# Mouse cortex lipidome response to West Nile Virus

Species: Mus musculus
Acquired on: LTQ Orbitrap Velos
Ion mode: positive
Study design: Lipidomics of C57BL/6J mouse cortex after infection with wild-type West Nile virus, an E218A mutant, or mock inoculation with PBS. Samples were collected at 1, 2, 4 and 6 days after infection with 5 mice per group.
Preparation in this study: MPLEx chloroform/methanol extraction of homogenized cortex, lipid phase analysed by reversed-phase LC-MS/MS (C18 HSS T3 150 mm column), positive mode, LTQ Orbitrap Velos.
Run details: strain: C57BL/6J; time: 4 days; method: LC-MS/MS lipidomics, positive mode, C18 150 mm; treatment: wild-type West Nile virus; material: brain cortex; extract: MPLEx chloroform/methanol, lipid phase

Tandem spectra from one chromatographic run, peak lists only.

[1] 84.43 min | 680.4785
662.5836	100
624.4547	51
663.5598	43
620.5058	40
622.2490	26
595.1534	23
598.3408	15
623.1956	12
596.3309	12
311.2057	11
592.5497	11
649.9406	11
205.2192	9
518.4382	9
644.7222	8
562.5335	8
437.3768	7
619.6270	7
608.3900	7
226.1001	7
291.2718	7
616.3794	6

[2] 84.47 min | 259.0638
213.1110	100
241.1592	99
216.9825	84
199.2343	38
242.0912	38
203.1252	35
157.0395	34
177.1435	27
215.0684	23
222.9896	20
201.1136	19
83.0948	16
240.1884	16
95.0834	16
175.1080	15
140.1793	15
135.0699	11
131.1765	10
179.1323	10
195.1580	10
228.9359	9
71.9954	9

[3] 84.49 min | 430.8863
320.8675	100
318.8828	52
208.9366	13
210.8632	6
413.3783	5
342.8334	4
311.2462	4

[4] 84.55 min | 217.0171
199.1354	100
155.0727	62
157.0975	54
173.0214	43
159.1518	24
105.0918	23
93.0579	20
175.0620	15
158.1224	15
160.9931	13
147.1790	10
115.0114	7
143.0902	5
200.2572	4
81.0479	4
189.0414	2

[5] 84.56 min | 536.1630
299.0608	100
281.0502	74
415.0350	52
149.0444	49
344.9758	16
359.0273	14
221.0836	11
341.0163	10
167.0549	10
223.0630	10
476.8704	7
503.1066	6
239.0952	4
417.8545	4
326.9652	2
147.0649	2
297.0828	2

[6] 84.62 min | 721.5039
703.7416	100
703.0596	76
661.4974	73
595.3087	67
660.7263	62
639.1885	52
580.5955	49
685.6028	42
591.4491	41
533.4509	39
662.8259	35
623.4360	34
505.4302	33
692.7970	30
617.3232	29
473.2708	28
605.3676	28
441.2824	26
575.2947	26
663.4283	25
636.1497	25
647.2545	24

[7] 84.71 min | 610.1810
355.0687	100
285.0086	30
221.0833	24
149.0444	17
299.0608	16
283.2623	13
281.0498	13
239.0940	13
400.9835	10
415.0353	9
418.9976	6
344.9751	5
167.0542	4
266.9984	4
311.2945	3
489.0526	2

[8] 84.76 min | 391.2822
279.0727	100
148.9113	96
113.0076	26
166.9193	19
260.9670	19
71.0727	7
373.3155	2

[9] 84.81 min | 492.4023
270.2417	100
492.4054	53
329.2374	12
265.7846	8
247.7207	8
224.9773	8
136.0198	7
228.0849	7
336.9438	7
144.1584	7
210.0567	6
134.9963	6
450.2211	6
285.1521	6
95.8987	5
95.8952	5

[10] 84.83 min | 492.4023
447.2904	100
474.4794	22
475.3500	16
432.2444	14
270.2842	9
434.2979	8
433.1605	5
410.1259	5
457.4143	4
484.1978	4
411.0964	4
407.2208	4
408.0547	4
181.1419	3
473.7905	3
456.2464	3
291.2104	3
450.3250	3
466.3326	2
430.2374	2
348.7183	2

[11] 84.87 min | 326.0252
266.9886	100
266.0046	40
224.9779	33
223.9773	4

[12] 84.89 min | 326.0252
265.9385	100
266.9903	37
308.1621	15
307.2843	11
309.1197	9
290.2925	8
252.1327	7
241.1425	7
289.2805	6
265.0544	6
269.2163	4
270.1469	4
205.0892	4
238.0833	4
178.1854	3
223.1831	3
298.3683	3
264.0277	3
196.0791	3
152.1742	3
123.0650	3
140.0057	2

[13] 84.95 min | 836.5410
651.5851	100
552.2716	28
749.5881	19
818.4650	18
738.6779	12
777.7520	11
493.3564	8
778.9871	7
751.4462	7
686.0707	7
776.5226	7
748.6041	6
793.5175	5
762.6871	5
794.1373	5
801.0784	5
827.2573	5
553.1121	4
669.0009	4
620.4088	4
693.4515	4
691.7367	4

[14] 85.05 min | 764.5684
623.5207	100
746.7594	15
747.5978	8
704.4259	5
579.5892	5
679.6335	4
184.0197	4
705.3081	3
706.3219	3
743.4915	3
707.2179	3
736.0433	2
729.0751	2
551.4553	2
676.7181	2
682.4701	2

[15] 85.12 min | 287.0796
177.0479	100
241.2250	9
245.1875	8
270.1351	7
223.1425	7
105.0268	7
213.1734	5
227.1770	5
229.0338	5
242.8857	5
205.0691	4
157.1277	4
188.9906	4
259.2213	4
155.0318	4
185.2032	3
270.8792	3
168.9288	2
141.1628	2

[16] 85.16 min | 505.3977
487.4276	100
445.5051	33
488.3833	23
417.2136	16
421.1772	14
423.2554	10
431.4374	10
459.4042	9
478.3986	9
398.9402	9
411.1522	8
448.4500	7
446.6655	7
420.1115	7
444.4543	6
237.1862	6
357.1815	6
403.3523	6
410.0734	6
341.0471	6
429.1449	5
281.2836	5

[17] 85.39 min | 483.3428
465.3995	100
466.2971	57
423.2014	40
329.2308	29
395.3426	27
398.2015	27
409.3698	24
425.2386	21
295.1243	19
343.2351	18
251.1266	16
353.2441	16
441.3661	14
209.1111	14
293.1482	13
401.1841	13
424.3364	12
383.2029	11
167.0617	11
221.1349	11
453.3432	10
397.1703	10

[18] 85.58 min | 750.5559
609.4764	100
390.2637	84
732.5900	65
365.2437	41
731.9877	37
733.5789	36
690.5717	34
665.3234	32
707.5090	27
364.2309	26
387.3007	25
361.2743	24
705.0765	22
689.6682	22
652.6156	21
705.9086	16
646.4530	16
691.8114	16
385.1893	14
366.2426	13
669.2205	13
692.6627	11

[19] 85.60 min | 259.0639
241.1585	100
213.0358	78
199.0750	72
231.1838	71
217.0042	50
177.1350	28
203.0116	19
240.2131	19
196.9264	16
185.1697	15
227.1909	15
149.1688	13
126.1128	11
230.1956	11
161.1162	10
188.1841	9
83.0969	8
72.0625	8
218.0033	8
175.1551	7
187.1833	7
171.1021	6

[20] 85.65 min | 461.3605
443.1905	100
289.1734	37
444.2165	35
141.1255	34
401.0576	27
387.1920	24
329.1496	23
303.1461	22
373.2340	22
379.2460	17
197.0663	14
254.9868	10
313.3065	10
335.3020	10
403.3237	9
429.2680	9
155.0889	8
195.1758	8
321.2051	7
269.0995	7
204.9671	7
416.2693	6

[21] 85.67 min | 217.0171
199.1588	100
157.0945	63
173.0600	31
154.9767	27
200.1046	21
146.9878	19
175.0067	16
175.9577	10
111.0839	7
157.9970	6
129.0656	4
161.0153	4
141.9425	2

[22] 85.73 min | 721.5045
661.5209	100
703.7125	82
702.9681	68
635.8024	30
579.5213	27
606.6466	26
623.6336	25
591.3610	24
636.4788	20
587.2109	19
704.7596	18
573.9163	18
663.3372	18
605.3542	17
477.3306	17
675.4871	15
589.4247	15
251.0576	15
419.4845	15
616.8022	14
685.5016	14
660.4653	13

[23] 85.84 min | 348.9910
331.1815	100
330.3070	64
209.1535	30
261.1725	27
267.0625	25
291.3113	25
332.0958	24
277.1917	21
289.2390	20
306.2453	20
340.1405	19
195.1418	19
286.9739	17
196.1633	15
235.1017	12
247.2651	12
233.1159	12
307.2333	11
193.2470	11
343.3403	11
303.2286	11
288.3068	9

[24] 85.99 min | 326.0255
266.9887	100
266.0048	42
224.9780	33
223.9773	5
222.9931	2

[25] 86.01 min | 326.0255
265.9010	100
266.9636	45
308.2730	23
307.1615	18
284.2406	11
243.9416	8
309.1906	5
280.1439	5
238.1520	5
265.0651	4
237.1603	4
269.0992	4
296.9593	4
241.0536	4
224.1549	4
279.1060	4
268.1586	3
240.1549	3
271.2170	3
151.0373	3
127.0579	3
226.8745	2

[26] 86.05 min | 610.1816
285.0085	100
355.0685	97
221.0835	58
149.0443	52
299.0608	46
281.0501	35
283.2624	30
239.0938	26
400.9832	22
344.9749	17
167.0552	12
266.9993	12
418.9962	11
225.0427	10
415.0353	9
326.9678	5
255.2303	4
457.8055	4
349.8538	4
195.1101	3
494.2130	3
311.2948	3

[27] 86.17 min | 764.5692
623.5315	100
747.4126	8
579.5731	7
746.5371	6
707.0619	5
704.9115	4
679.6082	4
729.5511	4
720.9196	3
720.0403	3
675.4402	3
706.0695	3
666.4552	3
745.8264	2
184.0536	2
510.4482	2

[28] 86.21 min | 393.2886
375.1834	100
333.1600	46
310.9953	30
376.1542	27
305.2100	23
261.1452	19
291.2682	17
347.3429	13
335.2292	13
357.2020	12
279.1365	11
239.0993	10
293.2839	10
151.1393	10
153.1666	9
331.3907	9
281.1758	9
277.0901	9
319.2931	8
263.1448	8
349.1156	8
283.0285	7

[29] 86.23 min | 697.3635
599.5887	100
311.3068	29
680.4038	24
323.3748	20
637.1487	12
678.9456	11
577.4648	8
639.0192	7
679.7266	7
609.4055	5
661.4062	5
305.3029	4
663.8337	4
615.2810	4
573.6777	4
639.9678	3
629.1141	3
421.1642	3
581.3887	3
423.3647	3
475.2966	3
413.3972	3

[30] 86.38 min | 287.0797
177.0490	100
269.0835	29
105.0132	10
227.1131	9
270.3131	9
225.0043	7
241.1925	7
245.1306	5
155.1811	5
81.0205	4
229.0370	4
259.1960	4
231.1261	3
189.0988	3
204.9667	3
145.1892	2
213.0651	2
165.0553	2
251.1775	2
137.0935	2

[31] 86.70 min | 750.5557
750.5508	100
390.2805	54
609.5314	40
732.5881	37
652.6918	32
707.5811	19
731.7682	16
690.6428	16
364.3104	15
365.2769	14
733.6416	13
705.5892	12
361.2239	12
386.2667	12
665.1887	10
644.1947	10
692.6304	9
651.5321	9
607.2476	7
366.4297	7
451.2928	7
691.9249	6

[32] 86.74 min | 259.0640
241.1923	100
199.1707	80
231.2552	55
242.2857	48
217.1917	41
213.2156	27
203.1204	25
215.2051	24
201.0027	23
240.1721	20
216.1010	17
218.1119	11
173.0544	10
177.1098	9
175.2053	8
90.0964	8
173.9200	7
227.1254	6
117.0679	6
169.1178	6
180.1144	6
165.0375	6

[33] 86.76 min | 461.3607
461.3659	100
443.2077	62
303.2659	35
401.3960	28
387.2475	25
289.2042	21
141.1333	18
444.1464	17
403.2717	16
307.1470	14
269.2122	13
376.0278	11
405.2947	10
419.1795	9
329.1988	9
155.1571	9
99.0359	8
379.1119	8
321.2182	8
400.6929	8
255.1095	8
452.2612	7

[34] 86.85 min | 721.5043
661.4144	100
703.2275	92
703.9639	68
465.3132	37
660.7029	31
623.5349	28
684.9674	27
636.1297	25
580.7898	24
499.0938	24
515.7321	23
437.2096	23
639.0031	21
469.3778	21
677.4707	20
632.4574	18
685.7163	17
633.4478	17
581.5344	16
479.3577	15
678.1398	15
531.2284	14

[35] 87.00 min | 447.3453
289.0490	100
141.0173	62
307.1466	16
429.3194	14
387.2206	8
99.1118	7
430.4015	7
148.9738	6
389.9179	5
420.4789	4
298.9836	3
348.9605	2

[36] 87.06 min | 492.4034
447.2845	100
474.2623	33
432.2074	13
270.2811	11
475.2437	11
407.0610	11
409.9630	8
434.3401	8
433.1667	7
448.3537	7
456.3241	6
386.0099	4
472.9739	4
457.4089	4
328.0540	4
324.3850	3
483.8744	3
450.4095	3
458.3764	3
334.1863	3
411.0661	3
420.3805	3

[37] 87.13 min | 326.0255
265.9563	100
308.1815	38
267.0711	29
309.2487	12
307.1631	10
290.2862	8
280.0668	6
238.1258	5
179.1589	5
223.2106	5
283.1935	4
268.0889	4
183.0097	4
181.1011	4
229.2714	4
168.0655	4
284.1843	3
252.0090	3
251.1498	3
282.2820	3
137.0451	3
194.1134	3

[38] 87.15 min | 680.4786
662.4153	100
663.5234	53
624.3430	46
622.2617	16
644.4620	15
595.1658	15
620.1457	11
596.0647	10
645.5790	10
556.1796	9
592.3463	8
433.4585	8
634.0132	8
365.3080	7
598.3055	7
606.4791	7
653.5862	6
360.3110	6
312.1761	6
552.4045	6
548.2527	6
574.1810	6

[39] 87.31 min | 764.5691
623.5016	100
746.6283	18
747.5669	11
665.7211	6
183.9979	5
579.6393	5
706.8782	5
679.2493	5
704.9641	4
600.0568	3
680.2684	3
603.5306	3
706.0516	3
730.1542	3
632.8451	2
590.1684	2
677.3452	2
729.3103	2
649.4116	2
721.6887	2

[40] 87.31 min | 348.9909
112.0759	100
95.0852	100
109.1003	98
288.9823	95
123.1166	80
104.9926	74
121.1014	69
123.0317	61
261.1428	58
262.3312	57
330.2784	56
261.1791	53
231.1978	52
331.2189	46
249.9166	45

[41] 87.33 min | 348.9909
331.2466	100
266.9096	41
291.0995	33
289.0477	29
330.2980	29
263.0944	22
264.1158	21
261.1723	21
292.1967	18
272.9621	17
340.3329	16
201.0456	15
303.1808	15
235.1231	14
187.0381	13
293.7841	13
221.0053	12
256.0434	11
264.8504	10
313.1344	10
230.1930	10
237.0723	9

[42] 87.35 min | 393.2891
393.2924	100
375.3291	40
333.1514	16
376.2982	8
335.2173	7
237.2614	7
305.1724	7
319.1985	5
247.2465	5
281.1933	5
311.2402	4
183.0604	4
249.2639	3
193.1174	3
265.0996	3
150.0235	3
292.1902	3
315.0368	3
165.0000	3
267.1821	3
229.2872	3
252.2108	3

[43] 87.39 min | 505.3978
487.5002	100
445.3568	32
488.4876	17
423.2121	14
417.4183	14
447.3683	13
470.3535	9
478.4393	8
420.2458	8
285.2245	8
427.2200	7
469.5042	7
462.1251	7
283.3206	6
497.0229	6
444.1225	6
329.2865	6
448.7777	6
389.3597	6
460.8178	6
379.2278	6
345.1389	6

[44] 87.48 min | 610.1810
355.0690	100
285.0087	33
221.0839	28
281.0504	19
299.0608	18
149.0445	17
283.2631	13
239.0942	13
400.9833	12
415.0343	10
418.9937	6
167.0555	5
344.9779	3
266.9991	3
268.9767	3
311.2924	2

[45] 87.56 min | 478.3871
460.3967	100
461.3760	71
418.3635	67
433.3522	43
435.8841	27
419.2910	23
393.0187	21
459.4258	21
421.3812	19
420.2785	19
343.3285	15
442.4952	15
309.1996	12
391.1774	12
470.4578	12
417.3924	12
397.2855	11
415.4364	11
416.4093	10
396.0619	10
366.2715	10
289.3434	9

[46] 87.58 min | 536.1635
299.0608	100
281.0502	80
149.0444	75
344.9754	31
415.0351	31
359.0281	17
167.0548	16
221.0836	13
223.0625	10
341.0163	10
326.9646	10
417.8586	6
239.0938	6
355.0655	4
225.0434	4
147.0644	3
476.8692	2
247.7880	2
324.9857	2
123.1161	2

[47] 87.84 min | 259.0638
241.2105	100
213.1769	64
198.9286	36
217.1085	35
157.1479	29
90.0960	28
231.2881	20
117.1213	19
201.1970	17
230.2522	17
215.1603	16
242.2406	14
155.0569	13
185.0349	11
196.1803	10
222.2075	9
163.1828	8
83.1182	8
141.0324	7
175.2081	7
173.0948	7
223.1320	6

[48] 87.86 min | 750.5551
732.6619	100
390.3320	83
652.6130	70
609.6402	61
733.7367	58
364.3477	49
365.3961	49
731.8311	46
690.3527	44
665.2742	44
707.6537	35
715.2054	31
705.6412	29
666.3604	26
361.2779	26
387.2941	24
662.4353	19
692.5704	19
716.6719	19
564.3290	18
627.6779	17
535.2273	17

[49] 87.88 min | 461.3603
461.3654	100
443.3600	55
403.2279	20
289.1215	19
401.4106	16
373.4125	14
444.3115	14
303.0686	11
255.1329	10
387.3325	10
141.1449	9
296.8159	9
307.1734	8
313.1827	7
269.1719	7
321.3548	7
337.4074	6
329.2342	6
195.1477	6
375.3202	5
417.2215	5
155.1389	5

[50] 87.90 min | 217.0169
199.0714	100
157.1409	38
173.1322	28
155.0691	20
175.1511	13
189.1519	12
115.0451	10
175.9255	9
214.2680	9
124.9008	8
171.0531	8
144.9994	7
127.1292	7
200.2335	7
157.9699	6
143.0436	6
129.0207	3
159.0227	3
133.0837	3
131.1602	3
147.0917	2

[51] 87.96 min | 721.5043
661.3717	100
623.4907	92
703.7507	74
636.0751	43
702.8528	34
639.4957	23
591.4833	19
607.0186	18
685.6063	17
637.3799	17
533.3421	17
704.6997	16
551.4889	14
435.2852	14
580.7623	14
547.1511	12
397.2528	12
601.4312	11
677.4976	11
595.4985	11
647.4592	11
552.4860	10

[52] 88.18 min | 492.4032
447.3858	100
474.4491	32
432.3500	13
475.2701	9
270.2736	8
407.2657	8
434.1555	7
404.3059	6
456.0806	5
433.2143	5
410.0475	5
405.0800	3
449.3202	3
334.2684	2
291.2224	2

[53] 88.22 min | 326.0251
266.9887	100
266.0048	42
224.9780	31
223.9773	5

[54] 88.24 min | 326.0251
265.9809	100
267.0923	41
308.2263	27
307.2863	21
309.1215	15
284.1241	10
252.2046	8
241.0041	8
233.1226	8
244.1474	6
152.0611	5
251.0620	5
216.1431	5
123.0297	5
289.2711	5
167.0486	5
280.2630	5
281.0152	4
290.2857	4
243.2735	4
183.2322	4
240.1805	4

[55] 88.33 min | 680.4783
662.4934	100
663.3613	56
624.4366	39
622.4607	30
480.3761	19
635.4663	18
620.4312	16
595.9604	15
580.4136	14
598.0060	13
595.1311	12
619.5394	12
648.4927	12
516.1315	12
448.4156	12
550.6061	12
644.6593	11
617.2411	11
492.3399	11
637.5239	11
510.2051	10
634.3083	9

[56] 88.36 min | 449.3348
150.0256	100
352.2509	84
91.9322	82
94.9431	78
90.8593	75
94.0701	71
151.1487	71
249.8941	67
194.9066	67
329.0561	64

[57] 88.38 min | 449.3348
449.3335	100
431.3965	53
389.1183	20
391.1956	14
361.3505	13
290.1687	11
432.3548	9
289.1145	9
291.1554	8
141.1672	7
403.2060	6
309.2098	4
405.7015	4
407.2986	4
346.7521	4
367.3211	4
308.1538	4
417.2821	4
142.1170	4
386.3105	4
390.2572	3
267.0571	3

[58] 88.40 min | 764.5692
623.4946	100
746.4569	14
747.4769	8
704.0067	7
705.1821	6
579.5513	5
680.4127	5
679.2892	4
624.2745	4
706.2125	4
720.3979	3
184.0524	3
631.5115	3
706.8861	2
605.7452	2
683.0405	2
515.3227	2

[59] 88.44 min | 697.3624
599.6251	100
680.2576	34
311.2715	34
323.3274	21
679.5078	18
637.2020	17
577.6561	16
678.1678	9
615.1766	7
598.9086	6
612.1025	5
305.3192	5
567.0146	5
639.3997	5
312.2476	5
433.2105	4
509.3090	4
339.3435	4
565.3356	3
641.2471	3
680.8994	3
653.5666	3

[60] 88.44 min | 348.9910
288.9820	100
184.9857	74
104.9914	45
348.9859	39
246.0511	33
157.8977	31
292.2565	31
123.0407	30
296.9318	29
110.0225	28
275.0001	27
266.3197	26
106.8607	26
259.1448	25
187.1487	24
207.9610	24
287.7021	23

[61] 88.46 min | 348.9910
331.1449	100
266.9894	48
332.3013	33
305.1999	31
195.1332	31
289.2181	30
291.2287	28
321.3174	23
261.2529	19
250.1893	19
326.7307	18
312.1713	13
288.0774	13
263.9564	13
299.0189	12
187.1328	12
306.1758	12
271.1937	11
275.1331	10
245.2193	10
317.7289	10
283.2996	9

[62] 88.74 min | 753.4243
694.6443	100
735.5427	63
655.5555	62
379.4474	45
392.3773	44
734.6649	43
361.3792	36
736.4447	31
393.2901	30
693.3488	24
364.2778	23
709.4557	22
389.2809	17
668.1143	16
710.5360	14
671.3091	10
647.5544	9
589.7549	8
593.5712	8
390.2792	8
365.3784	8
633.5697	8

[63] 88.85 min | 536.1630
299.0606	100
281.0499	81
149.0444	74
415.0350	31
344.9747	29
359.0278	18
167.0549	16
221.0833	15
341.0166	10
223.0626	9
417.8554	7
476.8721	5
326.9641	5
239.0940	5
225.0413	5
147.0648	3
111.1168	2
95.0857	2
